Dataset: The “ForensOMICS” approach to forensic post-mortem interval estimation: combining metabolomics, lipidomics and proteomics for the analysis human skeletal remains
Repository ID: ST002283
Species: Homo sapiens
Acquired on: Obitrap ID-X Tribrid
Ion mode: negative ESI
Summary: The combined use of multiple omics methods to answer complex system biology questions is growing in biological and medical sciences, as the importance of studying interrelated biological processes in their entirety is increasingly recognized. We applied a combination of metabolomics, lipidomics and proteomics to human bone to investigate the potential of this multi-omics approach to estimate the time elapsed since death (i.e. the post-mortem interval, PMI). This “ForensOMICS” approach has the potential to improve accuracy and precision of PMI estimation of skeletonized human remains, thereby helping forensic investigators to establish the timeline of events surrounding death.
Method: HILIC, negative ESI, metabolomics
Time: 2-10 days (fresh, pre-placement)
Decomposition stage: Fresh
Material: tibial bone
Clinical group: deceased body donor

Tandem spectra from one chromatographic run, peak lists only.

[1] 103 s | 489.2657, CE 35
m/e|Relative
96.9595|20
112.9850|52
121.0287|33
158.9749|18
265.1465|100
266.1507|17
277.1428|53
286.2141|17
453.2462|26
453.2805|24

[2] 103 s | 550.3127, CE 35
m/e|Relative
96.9594|9
121.0287|5
265.1466|100
266.1498|9
277.1431|9
279.1622|13
474.2344|5

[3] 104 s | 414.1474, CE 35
m/e|Relative
112.9850|15
168.9886|22
169.9923|12
184.1081|12
265.1466|66
340.1971|11
350.1823|12
368.1926|100
368.2288|95
369.9786|25

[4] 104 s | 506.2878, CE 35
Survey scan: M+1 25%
m/e|Relative
96.9595|8
265.1467|100
277.1433|5

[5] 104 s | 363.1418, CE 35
m/e|Relative
61.9879|25
75.8870|11
96.9595|47
118.9920|20
150.0629|10
168.9884|67
265.1465|54
295.1361|16
318.9784|100
327.1659|18

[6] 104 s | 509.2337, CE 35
m/e|Relative
96.9595|10
265.1467|100
266.1499|33
267.1430|4
279.1620|8
280.1653|4
463.2303|4
463.2657|6

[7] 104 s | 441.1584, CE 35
m/e|Relative
96.9595|31
108.8966|16
112.9850|51
153.9976|14
253.0356|16
265.1466|100
266.1503|18
279.1623|42
297.1510|39
395.2027|29

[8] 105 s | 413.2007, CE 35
m/e|Relative
112.9850|10
118.9919|11
121.0289|16
168.9885|100
218.9849|24
265.1465|25
277.1431|25
345.1300|9
367.2343|11
368.9751|86

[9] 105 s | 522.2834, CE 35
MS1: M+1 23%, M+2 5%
m/e|Relative
96.9596|7
265.1467|100
279.1624|28

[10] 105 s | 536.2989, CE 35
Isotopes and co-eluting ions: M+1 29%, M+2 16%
m/e|Relative
96.9593|9
265.1467|100
266.1498|5
279.1623|39
490.2303|4

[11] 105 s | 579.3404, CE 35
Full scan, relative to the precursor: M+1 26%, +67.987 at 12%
m/e|Relative
96.9595|10
265.1466|100
266.1500|5
279.1622|26
280.1657|4

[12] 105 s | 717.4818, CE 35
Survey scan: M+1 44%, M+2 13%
m/e|Relative
96.9601|4
265.1484|100
266.1522|4
279.1641|9

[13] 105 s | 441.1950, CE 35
m/e|Relative
96.9595|24
110.9811|9
112.9850|25
265.1466|100
266.1490|12
279.1626|23
297.1514|28
363.0867|9
395.2033|20
395.2287|20

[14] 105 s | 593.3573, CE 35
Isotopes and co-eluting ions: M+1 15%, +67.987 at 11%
m/e|Relative
96.9596|9
265.1465|100
266.1497|4
279.1620|40
280.1654|3

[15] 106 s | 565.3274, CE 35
m/e|Relative
96.9595|10
265.1467|100
266.1499|11
279.1623|37
280.1655|7

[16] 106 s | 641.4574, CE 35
m/e|Relative
96.9594|11
265.1466|100
266.1496|7
279.1623|26
297.1515|6
309.1729|4
311.1675|9
312.1701|4

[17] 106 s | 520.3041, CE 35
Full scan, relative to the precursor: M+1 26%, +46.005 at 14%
m/e|Relative
96.9595|10
265.1466|100
266.1497|3
279.1623|42

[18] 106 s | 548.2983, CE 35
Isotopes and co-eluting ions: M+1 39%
m/e|Relative
96.9594|12
265.1466|100
266.1497|6
277.1433|5
277.1833|10
279.1622|62
280.1657|4
311.1680|4

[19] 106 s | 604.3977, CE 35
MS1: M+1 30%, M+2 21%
m/e|Relative
96.9594|9
265.1466|100
266.1496|6
279.1623|26
280.1652|4

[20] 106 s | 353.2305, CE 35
m/e|Relative
69.0966|3
79.9568|9
96.9594|100
115.0393|3
122.9752|7
153.0659|3
307.1754|6
328.9480|3
353.2291|12

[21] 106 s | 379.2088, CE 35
m/e|Relative
174.9551|5
183.0111|7
311.1672|100
311.2214|4

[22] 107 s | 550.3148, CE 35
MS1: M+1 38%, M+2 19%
m/e|Relative
96.9595|12
265.1466|100
266.1501|7
279.1622|82
309.1728|6

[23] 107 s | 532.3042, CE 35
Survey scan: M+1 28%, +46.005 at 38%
m/e|Relative
96.9595|10
265.1467|100
266.1499|21
277.1828|9
279.1623|33
280.1649|5
291.1985|5
311.1665|4
312.1708|4

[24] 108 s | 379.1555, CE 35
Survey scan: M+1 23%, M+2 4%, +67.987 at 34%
m/e|Relative
174.9551|3
183.0110|8
311.1671|100

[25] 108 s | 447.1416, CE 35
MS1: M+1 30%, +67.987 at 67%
m/e|Relative
174.9550|5
265.1465|10
311.1671|100
379.1544|15

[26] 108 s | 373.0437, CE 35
m/e|Relative
90.8697|11
151.0868|15
297.1559|54
297.1929|17
299.2075|16
309.1914|16
327.1656|52
327.2022|100
327.2383|36
357.0124|34

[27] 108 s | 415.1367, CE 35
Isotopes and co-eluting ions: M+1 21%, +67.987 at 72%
m/e|Relative
96.9594|9
279.1622|100
347.1495|12
369.2492|12

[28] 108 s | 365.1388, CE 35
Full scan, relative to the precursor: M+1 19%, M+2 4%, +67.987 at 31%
m/e|Relative
183.0110|8
297.1515|100

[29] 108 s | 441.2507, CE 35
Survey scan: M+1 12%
m/e|Relative
79.9568|1
96.9594|11
112.9848|2
122.9751|1
265.1464|4
279.1617|1
297.1521|1
311.1669|6
395.2649|2
441.2506|100

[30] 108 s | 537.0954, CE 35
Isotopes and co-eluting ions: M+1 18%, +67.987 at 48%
m/e|Relative
96.9594|8
112.9849|11
248.9591|5
265.1466|100
266.1499|9
277.1831|4
279.1621|29
280.1654|10
311.1669|9
333.1338|25

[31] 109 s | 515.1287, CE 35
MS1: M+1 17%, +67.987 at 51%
m/e|Relative
174.9551|5
265.1465|8
279.1621|7
311.1672|100
379.1545|19

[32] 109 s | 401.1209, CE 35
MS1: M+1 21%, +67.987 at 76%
m/e|Relative
96.9595|10
112.9849|7
265.1466|100
333.1337|9
355.2340|4

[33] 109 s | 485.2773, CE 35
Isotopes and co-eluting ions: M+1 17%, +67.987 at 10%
m/e|Relative
96.9594|10
112.9849|1
265.1465|18
279.1620|5
280.1656|2
281.1589|3
297.1516|3
333.1331|2
439.2277|1
485.2771|100

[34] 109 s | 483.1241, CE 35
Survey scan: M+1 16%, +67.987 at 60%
m/e|Relative
96.9594|6
265.1468|7
279.1622|100
297.1514|3
311.1670|6
347.1496|20
437.2524|3

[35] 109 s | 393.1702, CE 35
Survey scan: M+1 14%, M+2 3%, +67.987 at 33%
m/e|Relative
183.0111|6
325.1826|100

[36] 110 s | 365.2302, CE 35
m/e|Relative
183.0110|9
297.1515|100
297.2418|4

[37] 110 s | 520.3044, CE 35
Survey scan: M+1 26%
m/e|Relative
96.9595|9
265.1466|28
277.1829|12
279.1622|100
291.1989|4

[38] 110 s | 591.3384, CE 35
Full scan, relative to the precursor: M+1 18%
m/e|Relative
96.9594|13
265.1466|67
277.1829|11
279.1622|100
291.1989|5
293.1778|9
297.1513|4
311.1673|12
325.1826|8

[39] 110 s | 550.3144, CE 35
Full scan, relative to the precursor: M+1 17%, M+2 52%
m/e|Relative
96.9594|18
265.1465|90
266.1500|6
277.1835|7
278.1865|4
279.1621|100
280.1649|7
293.1776|16
309.1725|9
311.1671|5

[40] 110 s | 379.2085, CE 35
m/e|Relative
183.0112|7
311.1670|100

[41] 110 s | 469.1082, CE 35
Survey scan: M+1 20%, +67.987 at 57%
m/e|Relative
96.9594|5
112.9849|12
248.9593|4
265.1466|100
325.1830|3
333.1339|17

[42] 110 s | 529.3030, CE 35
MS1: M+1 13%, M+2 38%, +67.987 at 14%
m/e|Relative
96.9595|9
265.1467|8
279.1624|9
311.1665|3
325.1827|80
393.1701|13
529.3032|100

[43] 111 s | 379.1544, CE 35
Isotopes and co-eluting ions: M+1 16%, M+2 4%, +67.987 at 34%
m/e|Relative
183.0113|7
311.1671|100

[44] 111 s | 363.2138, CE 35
m/e|Relative
96.9595|30
225.0064|22
265.1465|16
277.2158|31
279.1621|100
295.1740|16
295.2262|84
299.0249|32
317.2085|27
363.2139|28

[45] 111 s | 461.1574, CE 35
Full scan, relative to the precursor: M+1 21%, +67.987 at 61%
m/e|Relative
265.1463|5
279.1623|5
325.1827|100
393.1699|13

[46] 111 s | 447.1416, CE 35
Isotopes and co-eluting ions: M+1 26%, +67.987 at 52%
m/e|Relative
174.9551|4
225.0064|3
311.1671|100
379.1543|12

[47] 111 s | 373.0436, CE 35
m/e|Relative
225.0069|38
277.1825|14
297.1925|13
305.2143|18
327.1663|29
327.2028|62
327.2393|38
357.0125|100
358.9908|15
373.0442|18

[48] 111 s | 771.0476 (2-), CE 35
m/e|Relative
173.4052|85
265.1463|100
277.1823|14
279.1621|73
291.1975|8
293.1784|16
311.1667|20
325.1823|94
347.1500|12
567.2993|26

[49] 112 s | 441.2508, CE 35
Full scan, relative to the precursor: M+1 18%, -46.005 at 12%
m/e|Relative
68.9952|2
96.9594|12
112.9848|3
122.9751|2
265.1462|1
305.2143|1
311.1670|3
395.2395|2
395.2657|2
441.2505|100

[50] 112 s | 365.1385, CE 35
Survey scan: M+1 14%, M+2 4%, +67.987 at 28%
m/e|Relative
183.0111|7
297.1515|100
297.2421|16
319.2263|4

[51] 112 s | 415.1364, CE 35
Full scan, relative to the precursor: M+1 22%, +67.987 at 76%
m/e|Relative
96.9594|6
279.1622|100
347.1497|12
369.2495|19
369.2856|7

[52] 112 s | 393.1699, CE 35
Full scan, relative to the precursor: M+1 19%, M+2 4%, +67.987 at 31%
m/e|Relative
183.0111|7
325.1826|100

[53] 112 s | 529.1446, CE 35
m/e|Relative
96.9596|10
325.1829|100
393.1702|18

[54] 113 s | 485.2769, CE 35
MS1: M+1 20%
m/e|Relative
79.9568|1
96.9594|8
100.9331|1
112.9849|1
265.1462|4
279.1617|1
281.1571|1
421.7740|1
439.2286|1
485.2770|100

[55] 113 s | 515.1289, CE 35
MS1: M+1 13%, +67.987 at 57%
m/e|Relative
112.9850|4
174.9551|10
242.9427|4
265.1472|3
279.1618|4
311.1672|100
379.1545|15

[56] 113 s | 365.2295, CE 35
m/e|Relative
183.0111|9
279.1632|3
279.2317|5
297.1515|100
297.2420|30
301.0223|4
319.2261|9
365.2296|8

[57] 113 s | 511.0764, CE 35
m/e|Relative
225.0065|100
265.1467|27
279.1624|25
291.1987|26
325.1824|40
326.1865|32
333.0724|49
357.0118|26
373.0435|24
465.1689|46

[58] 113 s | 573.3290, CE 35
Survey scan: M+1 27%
m/e|Relative
79.9568|2
96.9594|9
265.1465|7
277.1829|8
279.1620|17
291.1986|2
293.1775|9
311.1669|2
325.1825|3
573.3291|100

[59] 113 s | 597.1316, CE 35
m/e|Relative
112.9851|4
265.1465|34
277.1834|7
279.1618|12
293.1775|7
297.1513|4
311.1669|9
325.1827|100
393.1701|32
529.3036|15

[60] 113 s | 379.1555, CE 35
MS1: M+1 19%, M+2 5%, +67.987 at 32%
m/e|Relative
174.9551|5
183.0111|7
311.1671|100

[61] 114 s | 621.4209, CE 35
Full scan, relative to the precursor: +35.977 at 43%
m/e|Relative
96.9595|10
265.1466|25
277.1832|6
279.1622|45
291.1985|15
293.1779|53
294.1811|6
295.1729|9
311.1670|9
325.1827|100

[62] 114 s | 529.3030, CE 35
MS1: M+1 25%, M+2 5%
m/e|Relative
96.9594|7
325.1826|67
393.1699|11
529.3031|100

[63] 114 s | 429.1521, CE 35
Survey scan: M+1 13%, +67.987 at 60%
m/e|Relative
96.9595|8
293.1777|100
361.1654|14
385.3084|6

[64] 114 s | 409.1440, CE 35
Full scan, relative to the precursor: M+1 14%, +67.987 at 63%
m/e|Relative
96.9595|3
183.0114|6
279.1627|3
325.1826|100

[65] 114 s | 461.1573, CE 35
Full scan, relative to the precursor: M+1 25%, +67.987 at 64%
m/e|Relative
325.1827|100
393.1703|11

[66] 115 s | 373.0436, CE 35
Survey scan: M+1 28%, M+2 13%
m/e|Relative
79.9569|18
208.9755|9
225.0066|21
225.0239|8
287.7422|6
305.2142|100
305.2647|7
327.2017|7
357.0123|33
373.0435|8

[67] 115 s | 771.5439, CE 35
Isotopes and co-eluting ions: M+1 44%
m/e|Relative
183.0107|3
265.1469|3
293.1773|7
305.2146|6
325.1603|3
325.1825|100

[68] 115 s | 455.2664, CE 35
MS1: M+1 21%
m/e|Relative
79.9569|1
96.9594|11
112.9850|1
122.9748|1
297.2424|1
325.1826|6
387.2124|1
391.2320|2
409.2434|2
455.2664|100

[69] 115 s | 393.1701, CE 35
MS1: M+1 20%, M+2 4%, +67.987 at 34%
m/e|Relative
183.0113|7
325.1828|100

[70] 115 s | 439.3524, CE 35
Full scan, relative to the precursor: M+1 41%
m/e|Relative
71.8991|33
87.0901|34
124.1432|24
325.1830|100

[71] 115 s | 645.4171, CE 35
m/e|Relative
174.9554|5
277.1825|6
291.1985|9
293.1777|23
305.2137|18
311.1667|10
325.1828|100
339.1982|11
343.9451|5
373.2027|5

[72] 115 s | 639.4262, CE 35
m/e|Relative
291.1985|22
293.1782|17
305.2134|8
307.1924|7
311.1678|8
323.1885|7
325.1828|100
339.1987|21
340.2024|8
367.2147|14

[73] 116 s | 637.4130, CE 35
m/e|Relative
112.9853|4
183.0114|5
277.1836|4
291.1984|11
293.1778|27
305.2143|73
311.1672|39
323.1892|4
325.1829|100
339.1986|23

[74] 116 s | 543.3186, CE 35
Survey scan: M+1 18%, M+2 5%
m/e|Relative
96.9594|9
101.8543|1
160.1422|1
252.2770|1
285.9028|1
293.1771|1
339.1982|15
407.1850|3
473.3933|1
543.3186|100

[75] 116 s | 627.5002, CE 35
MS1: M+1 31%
m/e|Relative
277.2165|7
279.1618|7
291.1986|15
293.1780|53
295.1733|17
295.2265|100
305.2148|8
311.1675|8
325.1828|45
339.1982|29

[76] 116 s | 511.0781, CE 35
m/e|Relative
223.0272|20
225.0066|100
291.1983|18
315.0611|15
325.1829|36
326.1862|52
333.0719|23
357.0117|18
373.0440|27
465.1688|30

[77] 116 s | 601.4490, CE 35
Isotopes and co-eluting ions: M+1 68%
m/e|Relative
79.9570|5
86.0835|6
109.1491|4
269.2113|13
291.1987|18
293.1779|11
305.2142|100
325.1830|8
339.1966|6
397.2213|8

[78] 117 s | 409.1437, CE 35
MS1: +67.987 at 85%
m/e|Relative
68.9640|3
124.0869|3
158.8743|4
185.0067|4
227.1125|4
233.0299|3
325.1827|100
339.1983|4
341.1958|28
351.2168|3

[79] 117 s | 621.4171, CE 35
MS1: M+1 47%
m/e|Relative
96.9595|4
146.0472|4
199.7900|4
273.0907|4
291.1984|5
293.1780|25
295.2259|4
305.2138|29
325.1829|100
339.1985|7

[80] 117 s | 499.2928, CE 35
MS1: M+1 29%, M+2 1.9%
m/e|Relative
96.9594|8
122.9749|1
173.4050|3
499.2928|100

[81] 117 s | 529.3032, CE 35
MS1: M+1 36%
m/e|Relative
96.9595|10
100.9332|2
158.9748|3
325.1825|62
393.1698|11
529.3029|100

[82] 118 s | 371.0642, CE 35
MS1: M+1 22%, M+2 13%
m/e|Relative
79.9567|12
225.0068|6
305.2141|100
357.0125|10

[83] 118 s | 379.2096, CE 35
m/e|Relative
142.1536|8
146.9602|17
174.9551|55
187.9808|8
233.8064|9
242.9415|14
250.2111|11
295.2246|12
311.1672|100
311.2128|8

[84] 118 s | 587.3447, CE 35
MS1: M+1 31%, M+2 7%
m/e|Relative
96.9594|7
136.9848|1
268.8065|1
291.1984|5
293.1778|3
295.2255|1
305.2147|1
325.1840|1
587.3448|100

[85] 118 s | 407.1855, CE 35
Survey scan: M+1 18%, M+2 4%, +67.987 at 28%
m/e|Relative
183.0110|6
339.1983|100

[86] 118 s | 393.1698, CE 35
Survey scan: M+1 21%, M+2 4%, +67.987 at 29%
m/e|Relative
183.0111|6
325.1827|100

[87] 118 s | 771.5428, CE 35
m/e|Relative
99.0546|3
110.9406|4
124.0389|6
184.8283|6
305.2138|41
325.1826|100
339.1981|48
367.2291|8
600.4764|8
641.0346|8

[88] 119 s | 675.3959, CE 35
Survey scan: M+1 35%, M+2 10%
m/e|Relative
223.2599|26
291.1986|69
305.2148|56
325.1836|39
337.1806|23
337.2031|37
339.1984|100
544.3419|22
549.0857|22
626.5964|23

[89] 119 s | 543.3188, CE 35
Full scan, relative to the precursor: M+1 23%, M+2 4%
m/e|Relative
79.9569|1
96.9596|7
339.1983|20
407.1856|4
543.3187|100

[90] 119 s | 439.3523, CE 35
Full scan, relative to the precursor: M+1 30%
m/e|Relative
120.1431|84
163.9236|84
192.2072|100
411.4390|83

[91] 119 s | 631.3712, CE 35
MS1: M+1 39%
m/e|Relative
79.9569|1
96.9594|6
291.1987|3
297.2414|1
298.2457|1
305.2144|1
325.1823|5
339.1981|11
626.2354|1
631.3708|100

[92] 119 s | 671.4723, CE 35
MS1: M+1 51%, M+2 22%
m/e|Relative
183.0112|4
339.1983|100

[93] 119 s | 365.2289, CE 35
m/e|Relative
71.0734|4
100.0306|4
115.0394|5
279.2316|8
297.2421|100
301.2162|6
319.2257|29
365.2293|28

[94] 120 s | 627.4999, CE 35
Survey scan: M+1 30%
m/e|Relative
291.1986|8
293.1767|7
295.2263|100
305.2145|15
307.2096|13
325.1822|9
339.1984|45
340.2014|6
407.1861|8
528.1299|7

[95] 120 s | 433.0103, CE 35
m/e|Relative
68.9952|12
94.9184|12
112.9849|100
158.9066|14
279.2302|14
284.9727|29
295.2270|16
297.2422|86
365.2292|62
408.2289|13

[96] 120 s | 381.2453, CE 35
m/e|Relative
78.0882|9
79.9568|16
96.9592|100
195.1047|10
253.0863|9
267.1042|10
295.2254|16
297.2411|14
317.2077|13
318.3212|8

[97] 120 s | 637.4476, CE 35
m/e|Relative
305.2142|100
339.1985|56

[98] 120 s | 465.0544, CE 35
m/e|Relative
284.9728|27
303.9047|14
339.1983|100
342.9616|15
358.9916|41
372.0410|14
373.0421|16
377.0044|16
397.1572|51
427.1845|15

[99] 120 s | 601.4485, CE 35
m/e|Relative
95.0540|6
124.0920|6
135.1723|7
220.1612|7
252.8327|6
269.2111|29
280.7422|7
305.2141|100
339.1983|23
397.1558|7

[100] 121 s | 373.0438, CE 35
m/e|Relative
79.9567|11
305.2141|100
357.0124|10
373.0433|3

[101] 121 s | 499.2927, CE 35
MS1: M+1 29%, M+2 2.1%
m/e|Relative
96.9594|8
112.9851|1
122.9752|1
305.2136|1
499.2928|100

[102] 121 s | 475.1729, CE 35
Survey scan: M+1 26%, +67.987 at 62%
m/e|Relative
339.1982|100
407.1855|11

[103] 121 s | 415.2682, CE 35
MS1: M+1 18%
m/e|Relative
69.0341|33
169.1988|32
267.0937|30
279.2319|100
347.2582|33

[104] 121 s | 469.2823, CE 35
m/e|Relative
96.9594|8
112.9849|15
125.0966|6
225.1848|14
243.1225|5
250.1675|5
333.0713|11
339.1982|61
423.1203|7
469.2820|100

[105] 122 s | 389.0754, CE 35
m/e|Relative
149.0085|38
165.0398|64
210.1120|31
223.0276|75
282.9936|59
297.0453|46
299.0237|62
305.2138|100
321.2065|58
371.0640|38

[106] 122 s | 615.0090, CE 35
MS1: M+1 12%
m/e|Relative
104.9987|100
295.2263|3
319.2292|5

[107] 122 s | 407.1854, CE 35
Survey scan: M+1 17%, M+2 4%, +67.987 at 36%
m/e|Relative
183.0110|3
339.1982|100

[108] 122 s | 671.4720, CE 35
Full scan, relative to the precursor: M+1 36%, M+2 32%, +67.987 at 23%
m/e|Relative
183.0109|3
339.1982|100

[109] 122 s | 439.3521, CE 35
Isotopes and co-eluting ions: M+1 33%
m/e|Relative
96.9595|98
134.8355|94
192.1664|85
234.8884|79
319.2300|100

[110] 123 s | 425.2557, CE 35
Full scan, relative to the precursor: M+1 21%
m/e|Relative
82.0575|1
96.9594|15
122.9749|2
145.8579|1
257.1174|1
336.8847|1
340.2015|2
379.1776|2
387.4221|1
425.2559|100

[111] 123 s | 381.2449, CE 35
m/e|Relative
79.9568|3
96.9595|32
239.0739|5
253.0891|11
267.1051|8
270.1863|2
295.2265|3
297.2423|5
381.2467|100

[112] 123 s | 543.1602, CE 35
m/e|Relative
96.9595|12
145.0298|3
339.1984|100
407.1852|20
504.2321|3
532.3423|3

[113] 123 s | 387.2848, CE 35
m/e|Relative
79.9567|12
199.8341|3
319.2081|5
319.2296|100

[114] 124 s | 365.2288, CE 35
m/e|Relative
101.1091|4
114.8716|5
138.1708|4
138.9265|5
178.7969|4
203.8368|4
279.2312|11
297.2419|100
319.2267|9
365.2284|25

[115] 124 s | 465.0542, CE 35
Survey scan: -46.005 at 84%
m/e|Relative
133.1367|24
179.0863|25
260.8723|24
321.2103|26
327.0203|28
339.1987|54
342.9596|34
358.9921|100
401.0378|53
404.3980|25

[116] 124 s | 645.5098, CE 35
m/e|Relative
111.9148|16
147.1670|19
305.2144|56
321.2087|30
321.2284|19
339.1983|100
411.7336|21
510.8906|19
521.9582|16
556.8057|18

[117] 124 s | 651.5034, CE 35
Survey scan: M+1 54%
m/e|Relative
79.9568|4
319.2297|100

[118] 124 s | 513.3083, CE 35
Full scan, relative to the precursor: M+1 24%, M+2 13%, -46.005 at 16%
m/e|Relative
96.9595|6
227.1998|3
228.2028|3
278.7430|3
334.9147|3
486.7546|3
513.3076|100
